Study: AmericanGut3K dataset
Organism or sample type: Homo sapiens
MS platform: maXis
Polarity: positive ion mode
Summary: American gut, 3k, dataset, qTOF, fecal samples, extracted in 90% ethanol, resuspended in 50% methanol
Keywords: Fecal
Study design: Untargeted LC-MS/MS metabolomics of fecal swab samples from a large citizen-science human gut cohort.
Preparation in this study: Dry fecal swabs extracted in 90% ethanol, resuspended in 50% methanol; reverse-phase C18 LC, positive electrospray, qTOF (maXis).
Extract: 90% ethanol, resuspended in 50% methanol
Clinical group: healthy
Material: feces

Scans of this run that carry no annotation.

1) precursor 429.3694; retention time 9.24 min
MZ | I(rel) (%)
81.0711 | 6
83.0842 | 7
85.1039 | 10
98.9842 | 12
119.0980 | 7
124.1197 | 7
137.0938 | 13
151.0578 | 8
151.0735 | 6
151.1448 | 7
159.1130 | 8
161.1346 | 9
162.0612 | 7
163.1101 | 11
165.0734 | 7
165.0914 | 39
167.0712 | 68
168.0654 | 6
176.0789 | 8
177.0912 | 12
179.0670 | 15
181.0839 | 8
193.0887 | 6
196.9615 | 9
198.9936 | 7
205.1243 | 6
217.1499 | 8
221.1432 | 6
235.1172 | 8
277.1678 | 14
287.0322 | 10
313.2053 | 7
403.3485 | 8
423.2474 | 8
427.3045 | 100
429.3686 | 76

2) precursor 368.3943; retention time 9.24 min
MZ | I(rel) (%)
165.0862 | 67
168.0674 | 65
183.1813 | 56
285.0069 | 46
294.0507 | 59
322.3106 | 30
325.2487 | 43
349.3237 | 100
363.1942 | 37
366.3767 | 91

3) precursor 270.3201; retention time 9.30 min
MZ | I(rel) (%)
85.1011 | 12
97.1013 | 10
114.0921 | 7
225.1386 | 10
229.1092 | 11
234.0775 | 10
254.0560 | 10
270.3166 | 100

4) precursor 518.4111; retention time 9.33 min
MZ | I(rel) (%)
80.9751 | 9
84.0438 | 100
85.0468 | 7
98.9841 | 69
147.1111 | 5
150.1333 | 9
169.9206 | 8
170.0596 | 6
182.8730 | 6
190.9042 | 5
221.1895 | 7
253.1360 | 7
256.0128 | 6
267.1653 | 26
281.2869 | 7
308.8372 | 11
333.2444 | 8
394.2176 | 7
415.2531 | 8
427.2733 | 6
435.3640 | 18
436.3657 | 8
459.2967 | 5
470.3506 | 6
479.3148 | 7
515.3574 | 70
516.2861 | 6
516.3647 | 35

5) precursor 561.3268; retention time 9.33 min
MZ | I(rel) (%)
87.0431 | 22
109.0994 | 10
117.0923 | 8
124.0879 | 100
125.0901 | 10
161.1232 | 11
163.9799 | 8
174.1264 | 8
191.1079 | 9
261.1646 | 9
261.2238 | 20
263.2331 | 9
265.2513 | 7
279.2297 | 34
281.2927 | 11
282.2783 | 99
289.1437 | 8
295.1834 | 9
299.3020 | 7
300.3085 | 13
309.3302 | 14
310.3091 | 82
311.3129 | 13
327.3340 | 21
334.3243 | 8
353.2015 | 10
355.0598 | 9
378.3816 | 8
457.2598 | 10
457.3078 | 10
502.5378 | 8
503.2533 | 8
540.2510 | 10
559.3835 | 98
559.4967 | 9
561.3274 | 99

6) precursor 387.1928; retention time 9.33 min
MZ | I(rel) (%)
97.0650 | 8
156.1099 | 7
191.1436 | 5
255.0810 | 7
322.3196 | 6
339.3235 | 5
341.1935 | 10
358.7519 | 6
384.3432 | 4
385.2581 | 24
385.3485 | 19
387.1957 | 100

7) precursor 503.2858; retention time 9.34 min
MZ | I(rel) (%)
83.0865 | 5
87.0454 | 8
123.0264 | 4
281.0056 | 4
285.9585 | 5
334.1296 | 7
399.2399 | 5
422.3799 | 5
441.3062 | 4
457.2258 | 5
457.2682 | 7
465.1047 | 8
465.3521 | 4
501.2641 | 4
501.3762 | 12
503.2800 | 100

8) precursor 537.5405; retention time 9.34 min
MZ | I(rel) (%)
87.0462 | 9
100.0764 | 7
101.0695 | 11
118.0898 | 11
132.9712 | 7
157.1277 | 10
198.9075 | 28
199.9073 | 7
203.1252 | 12
226.0704 | 15
231.1386 | 9
236.1474 | 8
251.0442 | 9
256.1482 | 7
274.2789 | 7
281.2950 | 7
282.2263 | 10
282.2771 | 100
283.2804 | 34
285.0051 | 7
286.0150 | 7
292.2215 | 10
299.2968 | 24
303.0158 | 8
331.0715 | 11
355.0659 | 7
367.1022 | 14
371.1109 | 7
397.3855 | 8
435.3073 | 8
445.2193 | 8
458.3041 | 10
459.0518 | 8
464.2728 | 10
535.3329 | 13
537.5347 | 24

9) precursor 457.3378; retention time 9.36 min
MZ | I(rel) (%)
104.0502 | 6
164.9237 | 6
165.0908 | 6
171.0182 | 6
198.1850 | 5
216.1958 | 10
217.1072 | 4
221.1281 | 7
281.2052 | 4
288.2477 | 4
290.8031 | 8
311.2523 | 5
335.3481 | 5
383.1707 | 5
454.3193 | 5
455.3253 | 7
457.3386 | 100

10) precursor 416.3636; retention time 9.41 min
MZ | I(rel) (%)
80.9507 | 2
111.0470 | 4
119.0852 | 10
123.0836 | 2
123.1123 | 3
124.0881 | 5
135.0784 | 4
139.0724 | 2
145.1026 | 2
150.0669 | 11
150.0993 | 2
151.0755 | 100
152.0803 | 16
159.0836 | 3
163.0760 | 2
166.0953 | 2
175.0985 | 3
176.1169 | 4
177.0874 | 5
191.1063 | 12
192.1093 | 7
205.1216 | 7
220.8387 | 3
277.0727 | 3
369.2249 | 2
416.3626 | 94

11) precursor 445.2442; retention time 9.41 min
MZ | I(rel) (%)
165.0861 | 7
185.1000 | 6
203.1149 | 5
225.0441 | 6
249.1247 | 9
338.3128 | 4
345.1650 | 11
371.2188 | 5
385.3441 | 9
386.3484 | 9
399.2353 | 16
402.9389 | 5
427.3471 | 5
429.0969 | 9
430.3600 | 6
443.2525 | 6
443.2944 | 8
443.3383 | 80
443.4903 | 8
445.2403 | 100

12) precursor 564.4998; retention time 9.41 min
MZ | I(rel) (%)
101.0062 | 4
109.0614 | 4
117.0931 | 4
126.0910 | 4
137.0892 | 4
139.1102 | 3
140.0663 | 4
142.9395 | 4
245.0343 | 5
262.2415 | 4
263.2343 | 4
267.1739 | 5
274.7042 | 3
281.2959 | 18
282.2795 | 99
283.2837 | 16
284.2591 | 4
284.2944 | 8
295.3005 | 4
299.3074 | 20
300.2574 | 4
309.3304 | 14
310.3098 | 100
311.3165 | 31
327.3399 | 13
350.1800 | 4
438.3355 | 4
440.3331 | 4
442.0938 | 4
442.3573 | 4
497.2334 | 4
515.3314 | 5
561.3229 | 28
561.3705 | 11
562.3419 | 11
564.5027 | 15
